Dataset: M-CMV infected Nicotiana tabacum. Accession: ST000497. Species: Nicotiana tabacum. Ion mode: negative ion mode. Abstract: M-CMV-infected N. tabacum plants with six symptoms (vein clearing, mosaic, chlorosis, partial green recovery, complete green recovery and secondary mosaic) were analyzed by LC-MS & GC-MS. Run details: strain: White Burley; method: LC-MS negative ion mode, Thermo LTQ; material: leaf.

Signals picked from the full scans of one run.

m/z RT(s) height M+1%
597.2 253 4.4e2 -
266.2 253 4.2e2 -
278.5 254 8.7e2 -
230.0 254 7.9e2 -
831.2 254 7.0e2 -
425.2 254 6.9e2 -
603.5 254 6.9e2 -
474.1 254 5.8e2 -
448.5 254 5.4e2 -
333.1 254 5.4e2 -
404.1 254 5.3e2 -
376.7 254 5.2e2 -
212.0 254 5.0e2 -
300.4 254 4.4e2 -
641.7 254 4.1e2 -
403.1 254 1.0e3 -
341.2 254 8.4e2 -
416.7 254 5.8e2 -
395.1 254 5.6e2 -
317.7 254 5.1e2 -
600.7 254 4.6e2 -
367.9 254 4.5e2 -
332.5 254 4.4e2 -
440.6 255 8.0e2 -
484.5 255 6.4e2 -
477.0 255 6.4e2 -
799.5 255 6.2e2 -
305.0 255 5.7e2 -
236.2 255 5.5e2 -
258.9 255 5.4e2 -
405.2 255 5.3e2 -
555.2 255 5.1e2 -
643.3 255 4.2e2 -
435.1 255 4.1e2 -
463.3 255 4.1e2 -
314.1 255 5.6e2 -
613.1 255 5.3e2 -
577.6 255 5.2e2 -
524.6 255 5.2e2 53
192.1 255 4.8e2 -
419.1 256 5.2e2 -
340.6 256 5.1e2 -
478.9 256 4.9e2 -
483.3 256 4.3e2 -
656.9 256 4.1e2 -
835.3 256 3.3e3 48
449.2 256 1.5e3 -
821.3 256 1.2e3 53
531.3 256 1.1e3 -
312.4 256 8.1e2 -
619.5 256 5.9e2 -
424.4 256 5.0e2 -
492.3 256 5.0e2 -
422.3 256 4.9e2 -
258.6 256 4.2e2 -
515.7 256 4.2e2 -
551.0 257 1.4e3 22
399.2 257 1.2e3 -
618.5 257 7.0e2 -
350.6 257 6.9e2 -
208.1 257 5.1e2 -
671.0 257 4.9e2 -
517.4 257 4.8e2 -
486.2 257 4.2e2 -
961.2 257 8.2e2 56
348.4 257 7.1e2 -
377.1 257 5.5e2 -
730.5 257 5.2e2 -
501.1 257 4.9e2 -
565.0 257 4.9e2 -
474.6 257 4.6e2 -
442.6 257 4.6e2 -
347.2 257 4.4e2 -
833.4 257 4.2e2 -
575.3 257 4.1e2 -
426.1 257 4.1e2 -
451.3 258 2.2e3 34
265.0 258 1.0e3 -
343.2 258 8.3e2 -
378.7 258 7.9e2 -
350.2 258 5.3e2 -
178.3 258 1.3e3 -
967.3 258 1.2e3 -
498.4 258 8.1e2 -
282.3 258 7.8e2 -
314.8 258 7.6e2 -
321.3 258 6.9e2 -
418.4 258 5.9e2 -
421.1 258 5.6e2 -
316.7 258 5.2e2 -
723.6 258 5.1e2 -
629.4 258 5.0e2 -
250.3 259 1.7e3 -
324.3 259 1.3e3 -
352.7 259 6.5e2 -
404.8 259 5.3e2 -
437.0 259 5.0e2 -
293.3 259 6.2e2 -
425.1 259 6.0e2 -
339.2 259 5.9e2 -
344.4 259 5.3e2 -
522.8 259 4.9e2 -
320.5 259 4.5e2 -
618.2 259 4.5e2 -
787.2 259 4.1e2 -
335.1 260 8.5e2 -
313.0 260 8.5e2 -
338.2 260 5.5e2 -
382.2 260 4.6e2 -
468.6 260 4.6e2 -
643.5 260 4.2e2 -
446.3 260 4.2e2 -
478.2 260 4.1e2 -
470.2 260 1.1e3 -
554.2 260 6.5e2 -
485.1 260 6.2e2 -
383.0 260 5.9e2 -
705.2 260 5.2e2 -
359.0 260 4.9e2 -
960.6 260 4.2e2 -
537.2 261 7.8e2 -
873.3 261 7.5e2 -
584.8 261 5.9e2 60
533.1 261 4.9e2 -
430.8 261 4.2e2 -
212.1 261 9.0e2 -
236.2 262 1.2e3 -
661.4 262 1.0e3 56
835.5 262 8.1e2 -
445.3 262 5.7e2 -
625.2 262 5.6e2 -
287.0 262 5.3e2 -
487.8 262 5.1e2 -
371.6 262 4.9e2 -
362.6 262 4.7e2 -
420.4 262 4.3e2 -
368.2 262 3.3e3 29
254.6 262 2.3e3 -
663.4 262 4.9e2 -
577.4 262 4.7e2 -
639.2 262 4.4e2 -
579.1 263 6.3e2 -
563.1 263 6.1e2 -
731.5 263 5.8e2 -
386.3 263 5.5e2 -
761.4 263 4.8e2 76
357.4 263 4.5e2 -
365.1 263 1.3e3 -
660.1 263 1.1e3 -
540.9 263 7.5e2 -
435.1 263 7.2e2 -
681.5 263 7.1e2 -
366.3 263 6.6e2 -
700.8 263 5.8e2 -
581.1 263 5.3e2 -
511.6 263 4.9e2 -
668.3 263 4.9e2 -
675.1 263 4.8e2 -
632.7 263 4.5e2 -
631.6 263 4.5e2 -
411.3 263 4.4e2 -
509.3 263 4.3e2 -
528.6 263 4.1e2 -
351.3 264 3.4e3 21
449.1 264 9.3e2 -
409.3 264 8.1e2 -
367.4 264 6.1e2 -
428.7 264 5.6e2 -
667.1 264 5.4e2 -
623.2 264 5.2e2 -
841.2 264 5.0e2 -
539.2 264 4.8e2 -
688.4 264 4.4e2 -
404.2 264 4.3e2 -
549.2 264 4.1e2 -
671.6 264 8.9e2 70
376.1 264 6.1e2 -
377.3 264 4.8e2 -
432.8 264 4.6e2 -
426.6 264 4.4e2 -
847.4 265 2.5e3 47
458.3 265 5.6e2 -
252.2 265 5.1e2 -
939.0 265 4.9e2 -
930.7 265 4.9e2 -
361.0 265 4.3e2 -
638.9 265 4.1e2 -
869.4 265 1.3e3 55
401.9 265 1.1e3 -
392.2 265 7.5e2 -
828.5 265 4.9e2 -
327.2 266 2.3e3 -
250.7 266 2.2e3 -
799.3 266 1.1e3 32
715.2 266 1.0e3 -
568.4 266 9.2e2 -
581.6 266 5.3e2 -
381.2 266 4.8e2 -
723.4 266 4.8e2 -
346.3 266 4.8e2 -
645.3 266 4.2e2 -
226.4 266 4.2e2 -
568.9 266 1.5e3 -
96.2 266 1.4e3 -
390.4 266 8.2e2 -
618.7 266 7.2e2 -
525.0 266 7.2e2 -
388.9 266 6.5e2 -
475.2 266 6.2e2 -
417.1 266 6.1e2 -
415.1 266 5.7e2 -
400.4 266 5.7e2 -
660.5 266 4.5e2 -
482.2 267 1.1e3 -
352.6 267 1.1e3 -
367.0 267 6.8e2 -
526.4 267 6.0e2 -
437.2 267 5.5e2 -
612.7 267 5.0e2 -
350.5 267 5.0e2 -
320.7 267 4.8e2 -
648.9 267 4.5e2 -
454.3 267 4.4e2 -
724.4 267 4.1e2 -
714.4 267 4.1e2 -
531.3 267 2.2e3 44
522.2 267 1.1e3 44
368.3 267 8.8e2 -
397.2 267 6.7e2 -
590.9 267 6.5e2 -
604.8 267 6.4e2 -
230.1 267 6.1e2 -
471.4 267 6.0e2 -
624.9 267 5.5e2 -
684.6 267 4.9e2 -
681.2 267 4.6e2 -
675.2 267 4.5e2 -
238.1 267 4.5e2 -
481.4 267 4.4e2 -
599.0 267 4.2e2 -
482.9 268 3.1e3 41
521.3 268 2.3e3 36
439.2 268 7.2e2 -
507.1 268 6.3e2 -
248.1 268 5.4e2 -
476.7 268 5.2e2 -
480.0 268 4.7e2 -
306.4 268 4.6e2 -
505.2 268 4.2e2 -
305.2 268 1.1e3 -
725.3 268 7.4e2 -
469.1 268 4.1e2 -
432.2 268 4.1e2 -
307.3 269 2.7e3 -
313.3 269 1.4e3 -
308.3 269 1.0e3 -
391.1 269 6.2e2 -
629.0 269 6.2e2 -
570.6 269 6.1e2 -
364.7 269 6.1e2 -
314.2 269 5.8e2 -
303.1 269 4.6e2 -
624.1 269 4.2e2 -
627.3 269 4.1e2 -
334.5 269 9.5e2 -
491.2 269 5.2e2 -
486.9 269 4.4e2 -
456.4 270 3.8e3 28
465.3 270 1.8e3 39
440.8 270 6.3e2 -
392.9 270 5.9e2 -
377.1 270 5.8e2 -
501.2 270 5.1e2 -
711.6 270 4.5e2 -
411.2 270 4.4e2 -
410.4 270 4.3e2 -
513.2 270 4.2e2 -
287.1 270 7.8e2 -
559.2 270 5.8e2 -
421.1 270 5.2e2 -
448.6 270 4.9e2 -
334.1 270 4.9e2 -
609.4 270 4.8e2 -
592.8 270 4.7e2 -
546.3 270 4.5e2 -
602.6 270 4.3e2 -
449.4 270 4.2e2 -
661.3 271 7.4e2 -
333.2 271 5.3e2 -
296.4 271 4.4e2 -
312.3 271 2.6e3 -
348.7 271 1.1e3 -
621.3 271 1.1e3 -
425.1 271 6.0e2 -
409.3 271 5.5e2 -
343.1 271 5.2e2 -
345.5 271 5.0e2 -
529.9 272 5.7e2 -
460.3 272 5.7e2 -
643.5 272 5.5e2 -
476.3 272 5.3e2 -
588.1 272 4.4e2 -
473.0 272 2.1e3 40
373.3 272 1.5e3 -
344.7 272 6.6e2 -
263.1 272 4.7e2 -
641.4 272 4.2e2 -
562.3 272 4.2e2 -
634.2 272 4.1e2 58
325.3 273 2.6e3 -
771.4 273 1.7e3 36
472.5 273 1.1e3 -
321.2 273 8.3e2 -
461.3 273 6.0e2 -
642.5 273 6.0e2 -
347.0 273 5.5e2 -
304.5 273 5.4e2 -
523.0 273 9.3e2 -
337.1 273 6.0e2 -
524.0 273 5.9e2 -
258.9 273 4.8e2 -
598.3 273 4.6e2 -
490.7 273 4.3e2 -
399.3 274 1.3e3 -
328.6 274 8.7e2 -
400.4 274 6.8e2 -
547.1 274 5.4e2 -
712.6 274 5.1e2 -
833.3 274 4.9e2 -
419.0 274 6.8e2 -
420.4 274 5.0e2 -
435.0 274 4.7e2 -
424.1 274 4.4e2 -
615.1 274 4.1e2 53
484.7 275 9.3e2 -
492.3 275 6.8e2 -
499.1 275 5.1e2 -
292.8 275 4.7e2 -
447.0 275 4.7e2 -
552.3 275 4.5e2 -
516.7 275 4.4e2 -
274.1 275 4.2e2 -
657.6 275 4.1e2 -
341.3 275 2.8e3 23
307.2 275 2.4e3 -
388.8 275 7.1e2 -
416.3 275 6.5e2 -
663.3 275 4.8e2 -
427.1 275 4.8e2 -
370.0 276 1.5e3 -
665.1 276 5.5e2 -
291.2 276 5.4e2 -
436.4 276 5.3e2 -
463.3 276 4.8e2 -
397.2 276 4.6e2 -
429.0 276 4.3e2 -
194.1 276 4.2e2 -
228.3 276 1.1e3 -
372.6 276 1.1e3 -
539.5 276 1.1e3 -
278.4 276 9.3e2 -
108.2 276 7.3e2 -
470.3 276 6.5e2 -
140.1 276 6.3e2 -
626.3 276 4.8e2 -
669.2 276 4.6e2 -
414.9 276 4.2e2 -
574.8 276 4.1e2 -
178.5 277 2.8e3 -
501.0 277 6.7e2 -
408.7 277 5.6e2 -
416.9 277 5.4e2 -
321.0 277 4.6e2 -
453.0 277 4.4e2 -
469.0 277 4.4e2 -
506.5 277 4.4e2 -
560.3 277 4.3e2 -
708.8 277 4.1e2 -
582.9 277 1.4e3 -
362.6 277 8.2e2 -
501.6 277 6.6e2 -
578.6 277 6.4e2 -
519.4 277 6.0e2 -
536.9 277 4.9e2 -
579.4 278 1.4e3 41
334.9 278 1.2e3 -
642.4 278 8.8e2 -
366.1 278 5.8e2 -
355.2 278 5.3e2 -
612.8 278 5.2e2 -
328.2 278 5.1e2 -
671.7 278 4.8e2 -
644.6 278 4.7e2 -
477.0 278 4.4e2 -
581.2 278 4.1e2 -
372.1 278 7.8e2 -
440.3 278 7.2e2 -
365.3 278 5.8e2 -
418.2 278 5.4e2 -
439.3 278 4.7e2 -
